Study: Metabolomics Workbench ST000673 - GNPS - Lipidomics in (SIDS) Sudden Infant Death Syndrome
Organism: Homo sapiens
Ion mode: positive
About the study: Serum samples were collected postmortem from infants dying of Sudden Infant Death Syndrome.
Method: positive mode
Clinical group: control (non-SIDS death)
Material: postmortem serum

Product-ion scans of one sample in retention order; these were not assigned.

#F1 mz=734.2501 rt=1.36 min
557.1642 ... 3 | 594.1631 ... 3 | 616.1754 ... 100
638.1599 ... 10 | 674.2283 ... 17 | 734.2484 ... 10

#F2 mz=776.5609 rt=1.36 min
89.0602 ... 1 | 133.0859 ... 2 | 177.1118 ... 2
221.1384 ... 1 | 265.1643 ... 1 | 309.1861 ... 1
353.2178 ... 1 | 397.2444 ... 1 | 542.3132 ... 1
547.3375 ... 1 | 591.3606 ... 12 | 616.1765 ... 5
617.1770 ... 18 | 716.2772 ... 2 | 759.5513 ... 1
774.0598 ... 1 | 776.5696 ... 100

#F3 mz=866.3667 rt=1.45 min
521.1380 ... 7 | 594.1627 ... 16 | 638.1569 ... 98
656.1671 ... 8 | 866.3641 ... 100

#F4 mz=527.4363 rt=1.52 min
59.0644 ... 16 | 113.0989 ... 4 | 327.1913 ... 1
342.1885 ... 4 | 386.2649 ... 3 | 468.2758 ... 9
469.1418 ... 3 | 483.1774 ... 8 | 484.2470 ... 3
486.2938 ... 3 | 491.3069 ... 10 | 497.7686 ... 2
502.3339 ... 3 | 509.4194 ... 1 | 510.3068 ... 2
510.3687 ... 2 | 510.3940 ... 2 | 527.4368 ... 100

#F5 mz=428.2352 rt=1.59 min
59.0636 ... 24 | 88.1141 ... 9 | 100.1128 ... 11
257.1754 ... 7 | 267.1611 ... 9 | 284.1667 ... 8
285.1715 ... 16 | 340.2284 ... 8 | 341.2394 ... 30
367.1963 ... 10 | 368.2006 ... 100 | 379.2823 ... 5
393.3305 ... 12 | 411.2102 ... 8 | 411.2452 ... 5
411.2760 ... 14 | 411.3435 ... 5 | 428.2347 ... 60

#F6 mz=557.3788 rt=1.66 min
59.0634 ... 17 | 89.0604 ... 16 | 133.0850 ... 21
134.0892 ... 5 | 177.1104 ... 13 | 178.1181 ... 4
221.1387 ... 5 | 328.2121 ... 3 | 371.2261 ... 46
372.2299 ... 76 | 416.2820 ... 4 | 499.2022 ... 3
499.3394 ... 4 | 504.4088 ... 3 | 522.4189 ... 14
526.3019 ... 8 | 540.4197 ... 38 | 557.3743 ... 100

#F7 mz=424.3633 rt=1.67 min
89.0608 ... 12 | 133.0857 ... 19 | 151.0962 ... 2
177.1116 ... 5 | 195.1224 ... 3 | 239.1484 ... 84
407.2540 ... 5 | 407.3361 ... 38 | 424.3575 ... 100

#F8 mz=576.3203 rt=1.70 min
100.1121 ... 7 | 104.1067 ... 2 | 165.0296 ... 3
183.0418 ... 8 | 229.0012 ... 24 | 313.2779 ... 2
379.1056 ... 7 | 417.1539 ... 2 | 435.1660 ... 69
459.2459 ... 14 | 477.2141 ... 60 | 485.3115 ... 2
518.3204 ... 32 | 541.3756 ... 5 | 559.2953 ... 3
559.3843 ... 2 | 576.3165 ... 100

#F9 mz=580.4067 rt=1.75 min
184.0727 ... 17 | 356.2181 ... 2 | 497.0923 ... 4
504.3437 ... 6 | 522.3533 ... 100 | 531.2729 ... 2
539.1349 ... 6 | 580.3999 ... 52

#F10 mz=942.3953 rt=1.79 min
426.3561 ... 3 | 521.1367 ... 3 | 594.1688 ... 7
616.1722 ... 2 | 617.1752 ... 2 | 638.1551 ... 56
656.1707 ... 5 | 942.3946 ... 100

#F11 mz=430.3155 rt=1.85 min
69.0714 ... 4 | 79.0577 ... 2 | 93.0715 ... 2
125.0967 ... 6 | 139.1116 ... 3 | 171.1014 ... 9
225.1855 ... 39 | 239.1624 ... 3 | 257.1733 ... 91
291.1917 ... 2 | 311.2991 ... 2 | 370.2097 ... 5
377.2712 ... 3 | 377.3250 ... 4 | 395.2799 ... 79
395.3393 ... 2 | 413.2904 ... 98 | 430.3197 ... 100

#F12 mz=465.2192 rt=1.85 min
119.0842 ... 11 | 131.0882 ... 6 | 167.0626 ... 7
195.1183 ... 4 | 197.0739 ... 10 | 208.1254 ... 4
220.1235 ... 30 | 223.1488 ... 12 | 225.0683 ... 10
235.1474 ... 100 | 237.1633 ... 29 | 281.1088 ... 17
299.1243 ... 6 | 313.1354 ... 9 | 331.1442 ... 48
430.3342 ... 4 | 448.3481 ... 6 | 465.2211 ... 39

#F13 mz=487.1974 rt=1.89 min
88.1160 ... 1 | 157.0569 ... 2 | 219.0530 ... 12
313.2397 ... 1 | 319.1425 ... 2 | 319.2018 ... 1
353.1269 ... 7 | 383.1901 ... 2 | 402.2022 ... 1
413.2369 ... 1 | 425.2719 ... 1 | 429.3259 ... 1
443.3043 ... 1 | 452.3805 ... 1 | 470.3998 ... 2
487.2001 ... 100

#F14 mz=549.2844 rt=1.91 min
59.0637 ... 15 | 119.0856 ... 3 | 120.0896 ... 1
133.0655 ... 1 | 184.0736 ... 3 | 229.0058 ... 1
263.1312 ... 1 | 264.1322 ... 1 | 398.2006 ... 1
412.1855 ... 1 | 435.1717 ... 3 | 437.1945 ... 6
493.2214 ... 1 | 531.3580 ... 2 | 532.2742 ... 14
547.5251 ... 1 | 549.2848 ... 100

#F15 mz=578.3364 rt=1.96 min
88.0763 ... 1 | 88.1132 ... 23 | 104.1078 ... 1
119.0849 ... 1 | 183.0403 ... 1 | 184.0724 ... 1
229.0022 ... 4 | 379.1091 ... 1 | 393.0839 ... 1
435.1672 ... 14 | 449.1462 ... 1 | 457.2042 ... 1
491.2313 ... 3 | 518.2494 ... 2 | 532.2680 ... 1
533.2815 ... 3 | 561.2686 ... 1 | 578.3344 ... 100

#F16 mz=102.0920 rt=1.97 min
58.0686 ... 16 | 60.0476 ... 100 | 60.0832 ... 25
72.0817 ... 3 | 74.0989 ... 11 | 102.0919 ... 48

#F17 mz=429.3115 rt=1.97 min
59.0625 ... 6 | 59.0667 ... 4 | 161.0932 ... 9
161.1311 ... 3 | 165.0931 ... 4 | 206.0574 ... 2
231.1741 ... 18 | 233.1863 ... 9 | 369.2114 ... 100
382.1807 ... 88 | 383.3247 ... 2 | 384.2057 ... 5
394.3291 ... 2 | 412.1967 ... 14 | 412.3447 ... 7
429.3167 ... 71

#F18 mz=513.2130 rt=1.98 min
104.1063 ... 2 | 184.0732 ... 5 | 185.0772 ... 5
186.0760 ... 4 | 327.2003 ... 3 | 393.1832 ... 3
427.2680 ... 2 | 457.1482 ... 100 | 495.3527 ... 7
496.4107 ... 2 | 513.2131 ... 39

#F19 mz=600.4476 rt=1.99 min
88.1139 ... 32 | 89.0604 ... 13 | 133.0836 ... 30
177.1098 ... 13 | 184.0745 ... 25 | 185.1131 ... 6
219.1702 ... 13 | 220.1755 ... 10 | 240.2641 ... 6
309.1922 ... 6 | 371.2290 ... 9 | 415.2465 ... 100
473.2645 ... 12 | 513.3502 ... 9 | 532.2712 ... 8
532.3329 ... 13 | 544.3373 ... 59 | 565.4355 ... 14

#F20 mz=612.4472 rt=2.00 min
100.1120 ... 9 | 104.1069 ... 2 | 121.0998 ... 3
184.0744 ... 2 | 279.2333 ... 2 | 375.3576 ... 5
391.3536 ... 3 | 405.3767 ... 2 | 435.3479 ... 5
510.3513 ... 11 | 511.3506 ... 13 | 541.4387 ... 2
550.3015 ... 2 | 553.2380 ... 2 | 559.4650 ... 18
577.4796 ... 55 | 595.4890 ... 32 | 612.4423 ... 100

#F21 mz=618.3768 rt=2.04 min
88.0770 ... 2 | 88.1138 ... 26 | 119.0860 ... 2
133.0645 ... 1 | 263.1269 ... 1 | 397.1988 ... 2
531.2725 ... 7 | 533.3365 ... 1 | 559.1656 ... 2
618.3734 ... 100

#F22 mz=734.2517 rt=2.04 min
532.3329 ... 3 | 616.1747 ... 100 | 638.1572 ... 8
674.2277 ... 23 | 734.2464 ... 10

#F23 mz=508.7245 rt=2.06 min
57.0736 ... 6 | 88.1154 ... 100 | 104.1095 ... 32
184.0693 ... 20 | 223.0584 ... 4 | 279.1049 ... 16
321.0273 ... 8 | 322.0310 ... 31 | 378.0933 ... 31
379.0990 ... 51 | 397.0617 ... 24 | 435.1416 ... 15
435.1655 ... 38 | 453.1085 ... 16 | 453.1308 ... 31
491.2195 ... 68

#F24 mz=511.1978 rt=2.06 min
86.0982 ... 4 | 104.1078 ... 23 | 105.1109 ... 7
125.0004 ... 6 | 166.0625 ... 2 | 184.0736 ... 100
185.0763 ... 30 | 258.1103 ... 3 | 328.2933 ... 7
434.2762 ... 3 | 455.1370 ... 8 | 493.3473 ... 61
511.1976 ... 17

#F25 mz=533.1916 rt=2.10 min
104.1075 ... 3 | 161.0955 ... 11 | 175.1119 ... 5
231.1740 ... 29 | 328.2919 ... 2 | 382.1835 ... 100
473.2632 ... 5 | 474.2668 ... 34 | 533.1914 ... 62

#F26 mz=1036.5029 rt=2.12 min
119.0857 ... 4 | 307.1174 ... 3 | 397.2016 ... 7
411.1833 ... 2 | 506.3608 ... 4 | 531.2738 ... 100
548.2988 ... 48 | 1036.5060 ... 41

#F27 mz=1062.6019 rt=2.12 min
473.2657 ... 6 | 532.3369 ... 100 | 553.2551 ... 4
554.2646 ... 5 | 1062.6007 ... 33

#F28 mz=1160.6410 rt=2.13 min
531.2573 ... 4 | 531.2802 ... 4 | 629.3606 ... 5
630.3769 ... 100 | 1160.6409 ... 10

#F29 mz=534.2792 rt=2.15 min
161.0950 ... 10 | 162.0987 ... 5 | 175.1105 ... 4
176.1140 ... 3 | 231.1735 ... 18 | 232.1767 ... 18
382.1832 ... 29 | 383.1863 ... 100 | 433.1515 ... 5
475.2694 ... 6 | 534.2803 ... 5

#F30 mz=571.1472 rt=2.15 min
237.1489 ... 1 | 372.2379 ... 1 | 385.2131 ... 1
420.1405 ... 3 | 422.2526 ... 1 | 441.2781 ... 2
455.1348 ... 2 | 511.1711 ... 1 | 511.1957 ... 3
511.2994 ... 1 | 511.3255 ... 1 | 512.2829 ... 1
554.2436 ... 1 | 554.3926 ... 2 | 571.1432 ... 100

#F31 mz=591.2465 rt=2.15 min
59.0632 ... 19 | 60.0641 ... 1 | 119.0836 ... 1
339.2483 ... 3 | 513.3192 ... 1 | 531.1644 ... 1
532.2676 ... 2 | 532.2839 ... 1 | 533.3297 ... 1
591.2427 ... 100

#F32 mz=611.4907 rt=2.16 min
295.1942 ... 100 | 313.2043 ... 4 | 355.2151 ... 9
551.4353 ... 98 | 553.2583 ... 2

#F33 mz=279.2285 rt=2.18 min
57.0754 ... 2 | 98.9753 ... 20 | 121.0309 ... 3
128.0626 ... 3 | 149.0226 ... 100 | 158.9946 ... 16
159.0312 ... 8 | 171.0370 ... 3 | 173.0512 ... 6
177.9467 ... 2 | 183.0435 ... 2 | 201.0466 ... 49
205.0836 ... 12 | 219.0217 ... 6 | 219.0572 ... 4
219.0816 ... 4 | 262.1460 ... 3

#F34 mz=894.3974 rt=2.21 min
521.1385 ... 6 | 594.1672 ... 11 | 638.1568 ... 81
656.1653 ... 8 | 894.3943 ... 100

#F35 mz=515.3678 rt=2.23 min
59.0662 ... 1 | 245.1558 ... 1 | 247.1665 ... 16
265.1773 ... 23 | 273.1807 ... 15 | 291.1926 ... 7
411.1686 ... 4 | 416.2165 ... 2 | 450.3357 ... 2
450.3497 ... 1 | 453.1875 ... 1 | 455.1378 ... 1
455.1508 ... 1 | 456.2867 ... 1 | 462.4063 ... 1
480.3468 ... 2 | 498.4329 ... 1 | 515.3698 ... 100

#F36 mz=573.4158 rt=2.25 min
301.2123 ... 1 | 317.1919 ... 4 | 406.1609 ... 1
411.1755 ... 1 | 453.1816 ... 19 | 453.2107 ... 1
471.1840 ... 1 | 472.3382 ... 1 | 513.2170 ... 1
513.3235 ... 2 | 513.3434 ... 2 | 532.1513 ... 1
555.4216 ... 4 | 555.4588 ... 2 | 571.5902 ... 1
573.4193 ... 100

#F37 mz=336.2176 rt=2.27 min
97.0694 ... 4 | 149.0203 ... 2 | 151.0967 ... 9
235.1084 ... 4 | 235.1235 ... 2 | 253.1378 ... 3
268.2637 ... 35 | 283.1604 ... 2 | 294.1740 ... 5
294.1909 ... 4 | 295.1943 ... 100 | 301.1612 ... 9
319.1396 ... 4 | 319.2184 ... 7 | 319.2591 ... 3
319.2934 ... 5 | 319.3016 ... 3

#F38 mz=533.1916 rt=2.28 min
119.0853 ... 5 | 161.0964 ... 13 | 175.1116 ... 6
231.1739 ... 30 | 382.1823 ... 100 | 474.2656 ... 6
477.1784 ... 4 | 533.1904 ... 68

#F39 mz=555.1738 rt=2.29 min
404.1642 ... 20 | 421.1953 ... 1 | 555.1719 ... 100

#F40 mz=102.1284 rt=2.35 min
58.0682 ... 11 | 60.0479 ... 64 | 60.0843 ... 17
72.0820 ... 1 | 74.0988 ... 7 | 102.1286 ... 100

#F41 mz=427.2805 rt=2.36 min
85.0272 ... 1 | 307.2298 ... 8 | 307.2438 ... 4
321.2148 ... 1 | 324.3253 ... 14 | 325.2036 ... 1
326.2008 ... 2 | 367.2164 ... 1 | 367.2394 ... 2
386.2158 ... 2 | 386.2393 ... 1 | 391.3699 ... 2
427.2800 ... 100

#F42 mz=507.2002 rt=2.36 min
59.0596 ... 4 | 284.1792 ... 9 | 340.2361 ... 23
345.2010 ... 10 | 361.1995 ... 11 | 378.1012 ... 3
403.2520 ... 30 | 406.1895 ... 13 | 433.1583 ... 8
434.1595 ... 10 | 447.2224 ... 3 | 447.2433 ... 5
447.2642 ... 3 | 447.2910 ... 3 | 471.4205 ... 3
489.4441 ... 5 | 490.2161 ... 4 | 507.1995 ... 100

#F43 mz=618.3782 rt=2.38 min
88.1130 ... 18 | 321.2059 ... 6 | 336.1844 ... 17
338.2356 ... 4 | 500.1594 ... 4 | 531.2744 ... 5
545.1664 ... 5 | 558.1682 ... 5 | 559.1676 ... 47
616.5283 ... 4 | 618.3749 ... 100

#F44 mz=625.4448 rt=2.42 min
59.0638 ... 1 | 104.1071 ... 1 | 184.0736 ... 1
343.2024 ... 4 | 487.2811 ... 1 | 524.3707 ... 11
525.3699 ... 1 | 526.3773 ... 2 | 563.3193 ... 2
625.4448 ... 100

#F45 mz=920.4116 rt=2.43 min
521.1400 ... 4 | 546.3530 ... 2 | 594.1652 ... 11
638.1579 ... 71 | 656.1658 ... 7 | 920.4122 ... 100

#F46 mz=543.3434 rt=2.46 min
86.0995 ... 1 | 104.1082 ... 6 | 162.9442 ... 2
184.0731 ... 1 | 240.0988 ... 2 | 247.1622 ... 1
316.9653 ... 1 | 323.2267 ... 1 | 341.3065 ... 3
447.2195 ... 3 | 459.2167 ... 3 | 484.2618 ... 3
506.2974 ... 2 | 506.3595 ... 11 | 507.3644 ... 1
508.4449 ... 3 | 513.8120 ... 6 | 543.3451 ... 100

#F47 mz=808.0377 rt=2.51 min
487.2778 ... 23 | 546.3514 ... 100 | 547.3544 ... 8
637.2996 ... 4 | 808.0316 ... 23

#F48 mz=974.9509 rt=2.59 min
581.2411 ... 16 | 637.3030 ... 100 | 638.3073 ... 14
639.3098 ... 8 | 640.3068 ... 3 | 654.3328 ... 21
655.3375 ... 4 | 659.2852 ... 80 | 660.2882 ... 7
966.4303 ... 4 | 974.9523 ... 68

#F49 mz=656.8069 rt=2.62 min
393.0831 ... 2 | 525.1793 ... 9 | 526.1882 ... 3
527.1843 ... 7 | 528.1876 ... 3 | 581.2417 ... 31
582.2477 ... 11 | 583.2499 ... 40 | 584.2513 ... 13
616.1757 ... 10 | 637.3033 ... 98 | 638.3073 ... 12
639.3104 ... 100 | 640.3110 ... 54 | 648.2934 ... 3
654.3272 ... 12 | 656.8050 ... 25

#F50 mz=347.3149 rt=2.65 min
59.0734 ... 2 | 89.0626 ... 3 | 97.9664 ... 2
98.9828 ... 3 | 98.9890 ... 6 | 151.0931 ... 18
174.9886 ... 6 | 175.9945 ... 3 | 185.1267 ... 2
198.9568 ... 3 | 269.3047 ... 18 | 287.1563 ... 3
298.2832 ... 3 | 305.1242 ... 4 | 305.1884 ... 10
330.0084 ... 10 | 330.2667 ... 11 | 347.3108 ... 100

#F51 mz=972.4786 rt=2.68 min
335.1262 ... 2 | 336.1302 ... 2 | 553.2578 ... 3
581.2439 ... 11 | 615.1970 ... 2 | 616.1749 ... 31
633.1848 ... 3 | 637.3036 ... 100 | 638.3083 ... 9
654.3303 ... 26 | 972.4751 ... 26

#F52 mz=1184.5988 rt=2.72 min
119.0839 ... 4 | 397.2000 ... 6 | 411.1781 ... 6
531.2731 ... 100 | 548.3016 ... 9 | 616.1654 ... 6
637.3126 ... 25 | 654.3352 ... 13 | 1184.5936 ... 48

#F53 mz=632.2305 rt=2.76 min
100.1134 ... 25 | 101.1109 ... 25 | 102.1288 ... 75
119.0860 ... 19 | 120.0892 ... 9 | 264.1352 ... 9
268.3038 ... 25 | 498.1535 ... 13 | 520.2697 ... 21
531.2694 ... 10 | 532.2772 ... 36 | 533.2776 ... 100
542.1427 ... 14 | 570.1743 ... 25 | 572.1696 ... 12
614.1314 ... 13 | 614.1643 ... 26 | 615.1755 ... 37

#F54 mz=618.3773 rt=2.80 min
88.0770 ... 3 | 88.1130 ... 32 | 119.0866 ... 2
133.0643 ... 1 | 219.1710 ... 1 | 263.1298 ... 1
307.1173 ... 1 | 382.1736 ... 1 | 397.2042 ... 1
531.2702 ... 10 | 558.1623 ... 1 | 559.1652 ... 7
618.3748 ... 100

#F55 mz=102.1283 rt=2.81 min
58.0679 ... 10 | 60.0479 ... 100 | 60.0837 ... 15
74.0984 ... 7 | 102.1285 ... 85

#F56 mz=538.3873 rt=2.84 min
104.1088 ... 4 | 184.0737 ... 18 | 223.1680 ... 3
283.2624 ... 6 | 343.2599 ... 1 | 355.3230 ... 1
361.2700 ... 2 | 379.2794 ... 2 | 391.3568 ... 2
467.3801 ... 1 | 467.3974 ... 3 | 478.2371 ... 2
485.3879 ... 2 | 485.4064 ... 1 | 503.4103 ... 10
520.3729 ... 9 | 521.4195 ... 42 | 538.3851 ... 100

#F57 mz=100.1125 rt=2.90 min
53.0427 ... 7 | 55.0579 ... 100 | 58.0674 ... 4
59.0688 ... 3 | 83.0879 ... 84 | 100.1143 ... 95

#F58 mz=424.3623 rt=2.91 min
84.0839 ... 2 | 88.1174 ... 6 | 89.0632 ... 10
133.0854 ... 14 | 151.0968 ... 3 | 177.1098 ... 5
195.1183 ... 3 | 239.1489 ... 78 | 323.2297 ... 4
325.2779 ... 6 | 341.1754 ... 2 | 364.0220 ... 3
389.2585 ... 3 | 389.3362 ... 12 | 407.2773 ... 2
407.3311 ... 42 | 424.3591 ... 100

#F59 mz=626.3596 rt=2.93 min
88.0788 ... 1 | 88.1137 ... 16 | 268.2955 ... 1
406.3194 ... 1 | 502.2250 ... 1 | 504.2863 ... 1
516.2734 ... 1 | 539.2258 ... 1 | 539.2603 ... 1
609.2681 ... 1 | 626.3597 ... 100

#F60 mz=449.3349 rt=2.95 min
59.0633 ... 40 | 387.3198 ... 5 | 389.2067 ... 20
431.3543 ... 15 | 449.3352 ... 100

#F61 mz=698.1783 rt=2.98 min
498.1452 ... 3 | 521.1361 ... 11 | 594.1626 ... 18
638.1558 ... 100 | 656.1700 ... 9 | 698.1775 ... 58

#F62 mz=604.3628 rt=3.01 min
74.0982 ... 24 | 88.1131 ... 3 | 119.0865 ... 1
229.0130 ... 4 | 435.1649 ... 9 | 481.1980 ... 3
482.2265 ... 5 | 531.2457 ... 6 | 531.2788 ... 25
544.3895 ... 1 | 545.2725 ... 4 | 563.1716 ... 1
587.3254 ... 49 | 604.3540 ... 100

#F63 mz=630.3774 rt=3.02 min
83.0888 ... 2 | 100.1119 ... 21 | 119.0844 ... 11
133.0647 ... 4 | 157.1014 ... 1 | 235.1475 ... 2
243.1056 ... 1 | 263.1274 ... 5 | 295.1252 ... 1
307.1052 ... 1 | 307.1235 ... 2 | 397.2010 ... 6
411.1672 ... 1 | 531.2709 ... 44 | 589.4103 ... 1
630.3749 ... 100

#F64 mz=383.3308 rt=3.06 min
323.2248 ... 100 | 324.2276 ... 2 | 341.2363 ... 3
383.3292 ... 55

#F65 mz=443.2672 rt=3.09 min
309.2101 ... 12 | 323.2264 ... 100 | 341.2358 ... 3
383.2463 ... 24 | 383.2813 ... 3 | 443.2667 ... 17

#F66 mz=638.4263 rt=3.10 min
59.0634 ... 16 | 83.0904 ... 1 | 133.0886 ... 1
184.0759 ... 1 | 337.0252 ... 2 | 354.1856 ... 1
354.2029 ... 2 | 509.1916 ... 1 | 521.1306 ... 1
526.1869 ... 1 | 582.2151 ... 2 | 582.2489 ... 3
602.1641 ... 1 | 621.3068 ... 5 | 638.4245 ... 100

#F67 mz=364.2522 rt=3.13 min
57.0731 ... 2 | 83.0914 ... 3 | 253.2540 ... 4
254.2629 ... 2 | 255.2577 ... 7 | 269.9684 ... 3
296.2963 ... 11 | 323.2258 ... 100 | 327.2899 ... 7
329.2952 ... 53 | 341.2362 ... 4 | 346.2979 ... 5
347.3058 ... 36

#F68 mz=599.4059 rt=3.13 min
203.1419 ... 2 | 219.1734 ... 74 | 220.1772 ... 90
221.1797 ... 32 | 546.4913 ... 2 | 582.3793 ... 12
599.4049 ... 100

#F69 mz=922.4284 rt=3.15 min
521.1391 ... 4 | 594.1678 ... 11 | 638.1574 ... 69
656.1680 ... 7 | 922.4265 ... 100

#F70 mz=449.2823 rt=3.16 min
59.0651 ... 9 | 104.9940 ... 7 | 307.2501 ... 8
315.2290 ... 8 | 329.2385 ... 4 | 367.2832 ... 100
389.2629 ... 31 | 432.3451 ... 2 | 449.2863 ... 55

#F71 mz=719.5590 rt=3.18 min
184.0723 ... 12 | 329.2477 ... 3 | 375.3024 ... 5
413.2583 ... 8 | 413.2803 ... 2 | 435.3061 ... 1
604.3633 ... 2 | 656.4265 ... 4 | 659.4767 ... 1
675.4893 ... 1 | 702.4685 ... 3 | 719.5560 ... 100

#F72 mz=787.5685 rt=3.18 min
184.0747 ... 3 | 309.2102 ... 19 | 383.2439 ... 9
401.2538 ... 6 | 443.2659 ... 100 | 475.2797 ... 3
503.2012 ... 3 | 635.4869 ... 9 | 653.5054 ... 10
667.5148 ... 21 | 668.5183 ... 2 | 727.5377 ... 34

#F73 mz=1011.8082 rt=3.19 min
309.2100 ... 4 | 635.4895 ... 2 | 667.5154 ... 88
727.5372 ... 10 | 951.7822 ... 3 | 1011.8058 ... 100

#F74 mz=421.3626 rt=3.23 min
59.0635 ... 1 | 88.1127 ... 1 | 113.0004 ... 8
169.0257 ... 40 | 256.9987 ... 2 | 309.2097 ... 5
314.0062 ... 3 | 321.1405 ... 3 | 326.0415 ... 4
338.2005 ... 4 | 339.2025 ... 10 | 380.2313 ... 3
386.3354 ... 3 | 403.3260 ... 2 | 403.3589 ... 1
404.1452 ... 2 | 404.3335 ... 2 | 421.3639 ... 100
